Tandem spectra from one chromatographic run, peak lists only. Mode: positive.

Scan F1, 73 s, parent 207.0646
105.0363   848
171.0516   999
190.0601   515

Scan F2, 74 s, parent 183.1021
85.0978   46
106.9347   133
108.9552   262
111.0812   79
141.9581   166
157.1178   129
159.8851   121
159.9702   999
167.1057   146
177.9805   216

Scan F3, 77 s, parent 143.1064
83.0763   259
107.9135   145
125.0452   255
125.0640   247
125.0915   217
143.1086   999

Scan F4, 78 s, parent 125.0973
84.9629   641
102.9745   134
107.0867   224
108.0821   189
125.0985   999

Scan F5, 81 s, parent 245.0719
113.0522   126
177.0375   462
185.0768   168
187.0950   562
217.0787   999
218.0827   294
225.1942   378
235.0811   227
240.0782   579

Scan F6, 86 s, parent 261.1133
197.1217   829
198.1469   999
217.0803   574

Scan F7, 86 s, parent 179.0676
150.0294   770
179.0669   999

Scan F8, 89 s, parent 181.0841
90.0809   27
135.1165   69
137.8817   69
157.9386   21
159.9689   148
177.9421   57
177.9791   89
181.0831   999

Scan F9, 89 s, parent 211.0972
104.9933   113
105.0356   203
149.0427   390
149.0620   999
168.9762   87
175.1082   98
182.0285   87
205.0177   149
211.1010   508

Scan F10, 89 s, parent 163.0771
105.0106   297
105.0390   561
149.9813   203
163.0732   999

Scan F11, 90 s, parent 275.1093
85.0998   182
120.1046   100
143.0871   216
183.1689   188
194.9393   52
259.1237   52
275.1081   999

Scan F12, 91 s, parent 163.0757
105.0369   399
163.0786   999

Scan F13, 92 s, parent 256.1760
111.0590   199
133.0883   191
139.0759   46
157.0956   294
163.0753   220
165.1700   166
195.1217   182
220.1737   54
229.0134   195
237.1504   336
239.1289   999
239.1524   240
241.1540   514
246.9816   104

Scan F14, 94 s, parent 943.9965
168.9652   119
399.1004   139
480.4788   160
518.1435   76
522.1175   84
565.8820   76
598.8244   104
609.3372   94
657.9376   76
663.3818   78
700.9921   63
741.9260   84
769.9941   61
789.9882   110
814.9467   88
817.5822   78
862.1678   98
943.9899   999

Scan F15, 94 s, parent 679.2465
337.0354   38
337.1061   542
338.1084   159
365.0451   34
365.1359   999
366.0577   31
366.1383   190
367.1351   33

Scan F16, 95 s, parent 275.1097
213.0146   84
213.0441   86
238.1112   149
241.0938   177
249.0550   160
251.0943   139
259.1039   134
263.9941   134
275.1103   999

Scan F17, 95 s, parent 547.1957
226.0902   36
227.0093   35
233.0798   200
321.1306   47
337.1060   999
338.1086   172
339.1207   41
387.1058   38
407.0581   45
474.2019   36

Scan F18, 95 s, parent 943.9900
237.1157   123
337.1025   110
354.9262   67
356.3717   49
379.0618   184
393.9014   80
489.0054   43
605.1584   129
624.9628   147
657.2667   104
663.8691   132
666.3054   74
677.9279   126
755.7993   61
789.9581   95
866.7995   61
902.0139   147
943.9777   999

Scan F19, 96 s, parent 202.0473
178.9987   282
190.0873   92
202.0477   999

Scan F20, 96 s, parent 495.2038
182.0876   46
233.0809   31
247.0764   35
335.0485   42
337.0249   161
337.1031   999
337.2096   35
337.9696   50
338.0323   57
338.1099   320
339.1136   53
353.0020   39
355.0130   33
374.7355   31
456.1734   35
462.3162   41
473.0866   39
477.3241   44

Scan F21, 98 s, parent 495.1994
228.9173   51
265.0182   39
281.1233   43
281.2315   39
337.0628   195
337.1063   999
338.1021   108
339.1572   40
490.9595   36

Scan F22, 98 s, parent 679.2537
182.0374   39
312.8107   31
337.1024   652
338.1095   182
365.1372   999
366.1404   395
367.1475   108

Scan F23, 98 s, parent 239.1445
89.0575   175
95.0895   355
133.0707   273
133.0921   999
163.0821   284
163.1179   120
164.0831   251
193.1611   251

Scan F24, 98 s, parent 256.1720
95.0842   247
123.1151   485
124.1080   163
163.0456   257
163.0662   218
164.0782   554
173.1388   208
180.8248   54
185.1582   386
195.1291   237
197.0357   148
234.0603   331
239.1209   460
239.1470   999
240.1393   257

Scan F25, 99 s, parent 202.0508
116.9663   46
140.0625   31
181.0491   128
185.1211   154
202.0520   999

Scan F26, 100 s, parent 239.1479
89.0611   128
97.9039   70
105.0361   85
133.0880   334
163.0578   114
163.0758   491
174.9918   77
177.1140   249
223.0500   189
239.1452   999

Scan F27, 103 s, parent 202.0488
111.1179   115
125.0525   138
139.0826   101
183.1044   206
202.0511   999

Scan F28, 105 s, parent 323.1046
127.1147   170
181.0855   108
181.1599   97
184.1872   105
185.0727   150
189.0430   156
207.0558   465
234.0724   91
251.0668   375
265.2622   173
277.0993   999
278.0701   105
278.0974   338
279.0918   145
280.0374   94
283.2749   99
321.0883   88
323.1034   133

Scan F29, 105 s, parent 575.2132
233.0829   206
261.0341   110
261.0569   86
261.0861   235
261.1097   263
262.1129   151
265.0746   83
293.0251   80
336.9753   78
337.0183   123
337.0445   84
337.1063   664
338.0990   102
339.2043   93
364.9857   86
365.1390   999
366.1159   216
389.0583   83

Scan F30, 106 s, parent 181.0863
93.0667   147
97.9727   163
113.9522   70
159.9746   86
163.1054   115
181.0824   999

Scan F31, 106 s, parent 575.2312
177.0291   62
234.0737   67
261.1094   183
262.0728   67
262.1154   87
333.0350   76
334.1257   80
337.0951   739
338.0418   85
338.1112   200
341.2084   66
365.0755   100
365.1293   999
366.1165   138
366.1506   62
367.1387   64
430.9649   81
541.1977   67

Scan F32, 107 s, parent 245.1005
134.9857   53
182.0464   160
203.0374   153
245.1012   999

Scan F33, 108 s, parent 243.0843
81.0806   133
149.0090   353
163.0446   326
165.0460   326
165.0954   306
179.1036   133
181.0468   719
183.1075   293
193.0458   466
195.0914   340
197.0813   346
201.0044   226
207.0468   220
214.9351   226
225.0703   353
243.0807   999

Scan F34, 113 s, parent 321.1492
189.0801   69
280.9833   77
296.0768   54
303.0912   49
303.1460   534
303.2256   83
304.1216   70
304.1481   119
305.2473   53
319.0850   70
319.2271   117
321.1484   999

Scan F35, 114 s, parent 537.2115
207.1019   31
223.0835   135
225.0988   32
225.1207   108
249.0814   31
319.1129   32
337.1064   999
338.0302   47
338.1008   282
339.1079   95
477.1150   30

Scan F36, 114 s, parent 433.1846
149.0500   81
153.0602   73
163.0556   71
223.0972   278
223.1529   79
224.0861   85
225.1097   300
231.0130   67
233.0230   94
233.0790   999
234.0620   46
234.0839   85
283.0299   53
283.0926   70
300.2215   47
319.9629   59
394.0641   53
430.7691   50

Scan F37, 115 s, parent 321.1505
100.0814   51
135.1111   60
173.1190   58
175.1078   44
185.0413   61
227.8510   46
265.2513   37
267.0885   31
275.0694   45
275.0954   44
283.0253   31
303.1449   729
304.1477   127
319.1949   61
321.1524   999

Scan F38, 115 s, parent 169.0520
122.1014   58
127.9802   59
141.0527   212
153.1313   34
160.0586   41
169.0492   999

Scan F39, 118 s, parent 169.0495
95.0496   94
109.0182   89
126.0355   57
141.0429   112
141.0601   246
169.0533   999

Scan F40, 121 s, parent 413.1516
139.0317   151
176.1185   75
177.1302   296
209.2522   60
212.9799   187
247.0823   127
265.1000   163
267.1195   109
279.0835   85
339.1343   72
343.2228   94
344.2223   205
349.1776   999
350.1888   100
355.1830   121
376.9836   91
396.1686   172
411.1394   133

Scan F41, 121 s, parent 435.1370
127.0725   133
133.1071   92
141.0185   79
150.0685   97
194.9795   91
223.0690   81
223.0929   84
225.0980   71
233.0771   595
235.0883   114
237.1063   78
250.0557   94
267.1272   88
334.1139   84
349.1883   91
415.1481   97
417.1153   88
435.1315   999

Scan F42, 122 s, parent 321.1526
114.0364   114
122.0862   94
139.0432   157
199.0678   199
215.0255   88
218.0358   94
227.0464   128
253.1573   137
255.1952   57
261.0777   80
261.1326   216
273.1183   120
303.1349   580
304.1532   285
315.1162   154
319.1385   999
319.2433   165

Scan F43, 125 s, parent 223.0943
109.0972   172
111.1169   281
165.0581   112
177.0461   125
179.1136   112
181.0979   122
195.0804   187
215.0340   197
223.0903   999

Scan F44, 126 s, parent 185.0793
85.0695   46
115.9795   120
121.0509   99
125.0564   193
126.0683   81
127.0407   97
153.0507   147
155.0249   83
157.1233   58
158.1539   127
163.1195   69
165.8659   39
167.0961   134
181.0100   30
185.0764   999

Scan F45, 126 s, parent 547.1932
232.1295   30
233.0783   179
234.0890   31
257.1001   40
284.1233   34
285.1740   41
337.1043   999
337.9711   36
338.1068   210
435.1149   41
503.9859   36
510.3180   35

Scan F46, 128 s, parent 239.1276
105.0391   341
144.0468   65
163.0732   999
169.0932   358
181.0775   153
205.1968   235
207.9036   106
211.0578   347
217.0329   347
234.9913   329
235.0464   217

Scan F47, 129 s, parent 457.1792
118.0941   91
182.9394   71
185.0520   76
225.0452   95
227.0192   65
233.0701   68
249.1066   71
253.0565   74
262.1065   90
273.0482   83
290.9940   68
309.0875   67
352.2275   78
393.0757   68
393.1616   91
393.2107   738
394.2078   95
457.1787   999

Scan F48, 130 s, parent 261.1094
106.0735   826
151.0207   592
164.0757   518
189.0693   530
201.1080   999
209.1243   900
225.0699   493
245.0030   271
256.0536   284

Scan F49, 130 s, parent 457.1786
181.0536   40
185.0822   68
188.0996   38
220.1489   32
233.0862   37
241.1088   45
253.1076   36
258.0936   53
287.1510   43
301.7828   37
331.1813   47
375.1750   58
383.1322   51
393.1068   32
393.2099   999
394.2145   162
457.1841   978

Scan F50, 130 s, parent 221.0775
161.0513   94
161.1367   138
197.0863   122
203.1312   177
221.0748   999

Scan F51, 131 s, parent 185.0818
94.8895   53
111.1091   74
123.0841   191
125.0395   215
153.0451   111
154.0601   188
185.0835   999

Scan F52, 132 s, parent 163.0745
105.0386   319
163.0778   999

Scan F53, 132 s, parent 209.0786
105.0315   76
105.0493   19
109.0710   39
149.0489   92
149.0640   128
150.0833   65
163.0816   58
179.0614   31
190.9777   30
193.0869   52
193.1412   80
194.0493   42
195.0562   117
209.0755   999

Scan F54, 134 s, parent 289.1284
125.0579   580
153.0524   569
154.9409   487
176.0506   755
185.0769   546
186.1306   569
198.9617   697
215.1042   615
227.1331   999
235.0861   511
235.1945   511
259.0816   778
267.0992   720
270.1657   453
271.1740   813
272.1171   487
272.1698   673
287.0815   464

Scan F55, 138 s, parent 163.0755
105.0181   530
105.0349   999
139.9767   391

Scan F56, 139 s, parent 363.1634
161.8645   16
164.0867   73
183.0569   29
236.0752   25
266.0235   21
287.0669   17
290.0204   21
290.9123   15
305.1635   76
306.1344   31
313.0993   13
318.9280   32
325.1353   20
328.8414   26
334.3225   10
339.2237   23
358.7794   10
363.1619   999

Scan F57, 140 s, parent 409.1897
125.0647   32
127.0774   49
195.0912   32
222.7657   39
285.0443   47
321.2065   34
335.2560   33
339.2103   32
357.2336   37
365.1505   47
366.1610   29
371.1927   30
375.1010   34
391.1813   137
392.1933   60
393.2087   35
407.1679   29
409.1898   999

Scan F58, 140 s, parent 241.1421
110.0743   93
125.0499   126
139.0639   112
164.0806   109
165.0963   87
177.0914   114
182.0482   88
195.1049   109
205.1230   88
207.0620   99
211.1285   83
221.0618   102
222.0795   90
222.1224   82
223.0926   93
223.1281   143
239.0835   70
241.1435   999

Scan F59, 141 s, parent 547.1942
173.0285   34
202.0357   31
233.0518   34
233.0811   192
308.2093   65
322.1173   43
337.1026   999
338.0984   163
338.2046   30
547.1934   55

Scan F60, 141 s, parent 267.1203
129.0925   61
131.0756   60
159.0776   56
176.0818   70
179.0684   72
189.0938   74
217.0292   64
217.0757   57
227.0945   60
229.0911   73
231.1034   68
231.2124   67
233.9740   93
249.0879   104
250.1158   91
251.1489   84
261.0600   59
267.1227   999

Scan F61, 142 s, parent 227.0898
103.0377   57
105.0364   64
111.1239   58
140.0496   65
155.0788   125
167.0779   56
173.0737   60
173.0964   68
181.0519   589
205.0881   100
209.0723   174
209.1462   65
210.0690   59
210.1356   57
211.0711   139
211.0954   82
211.1382   80
227.0869   999

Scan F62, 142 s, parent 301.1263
89.0263   100
127.0722   71
165.0548   55
178.9853   83
208.1349   83
219.0950   76
227.0893   69
231.0243   88
231.0508   56
261.1188   78
266.1437   70
268.0360   73
283.0940   74
283.1269   94
285.2393   95
299.1110   154
299.1443   158
301.1233   999

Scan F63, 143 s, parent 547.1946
127.8729   52
163.0745   130
167.0687   60
231.0644   48
233.0654   114
233.0817   118
249.0643   57
337.1058   999
338.0450   95
338.0854   116
338.1125   234
339.0948   113
365.1421   118
481.2657   286
482.2490   129
545.1207   74
545.1733   80
545.2338   442

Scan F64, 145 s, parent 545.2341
163.0509   71
167.0702   73
175.9873   80
233.0771   181
264.1858   130
283.1159   258
290.1969   86
326.0890   73
337.0149   73
337.1058   999
338.1051   229
365.1242   138
386.1584   70
481.2660   767
482.2640   98
483.2690   100
489.0696   78
545.2331   637

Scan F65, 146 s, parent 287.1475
105.0368   99
163.0753   368
164.0798   94
167.0376   92
167.0668   574
168.0761   340
168.1383   81
181.0393   96
193.0679   97
195.0746   125
195.1017   670
196.1125   156
211.0936   152
212.0853   92
213.1102   999
214.1203   240
269.1765   71
287.1484   79

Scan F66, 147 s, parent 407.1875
99.0499   11
108.9935   15
124.0460   9
165.0790   10
231.0710   14
232.0612   10
248.0395   9
251.0838   20
266.1463   10
315.1844   11
327.1058   10
339.2148   18
349.1809   115
350.1166   9
350.1898   15
381.1006   11
391.1426   10
407.1882   999

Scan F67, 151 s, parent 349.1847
140.0780   112
165.0638   62
179.0625   69
181.0771   59
181.1179   58
193.0168   50
198.9732   54
209.0544   55
210.0845   56
225.1188   64
287.0789   59
300.0826   85
328.0768   52
333.1378   73
347.1278   105
347.1616   68
347.1942   58
349.1810   999

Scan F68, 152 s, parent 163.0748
105.0275   588
128.0399   54
131.0550   279
163.0708   999

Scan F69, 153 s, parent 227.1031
99.0424   208
111.1189   173
123.0832   132
127.0773   221
145.0163   252
151.0755   211
153.0963   183
161.0614   186
161.0981   227
162.9237   126
169.0682   325
189.0442   217
205.0400   189
205.0944   211
207.0525   265
211.0566   135
211.0995   271
227.1022   999

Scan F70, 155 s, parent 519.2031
103.0372   127
127.0364   234
163.0632   220
167.0538   503
167.0744   249
192.0600   180
195.0914   142
213.1105   999
214.1169   202
245.0675   134
271.0869   245
285.1130   142
289.0935   185
307.0800   225
307.1144   249
308.1237   202
321.1394   247
337.1024   280

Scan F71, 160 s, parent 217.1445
79.0549   819
97.1076   999
105.0185   450
125.0994   396
139.1176   540
173.0577   648
173.0809   729
178.9814   522
195.0414   504
197.0108   639

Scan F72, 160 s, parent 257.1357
97.0595   97
103.0733   70
105.0301   74
135.1172   86
164.0928   67
165.0969   118
173.1009   67
175.1150   76
181.1135   163
197.0264   74
202.9941   84
205.0153   132
216.0207   70
223.0841   84
223.1468   71
235.1082   87
238.0655   118
257.1350   999

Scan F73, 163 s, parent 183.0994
88.9964   97
95.0826   133
97.9628   96
159.9713   153
160.9797   67
165.0928   88
173.0726   46
183.0994   999

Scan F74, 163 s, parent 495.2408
102.0952   417
138.0684   388
151.0407   376
161.0510   405
179.1169   417
181.0548   317
182.0589   382
199.0224   482
239.0891   312
282.1136   329
288.0872   517
295.1448   646
337.0238   347
343.1034   376
344.1147   435
360.0973   376
437.2365   999
493.1971   317

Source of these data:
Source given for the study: environmental samples
MS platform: maXis
Material: soil swab near human cadaver
Setting: temperate forest facility
Method: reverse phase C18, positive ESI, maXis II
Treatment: cadaver decomposition
Title: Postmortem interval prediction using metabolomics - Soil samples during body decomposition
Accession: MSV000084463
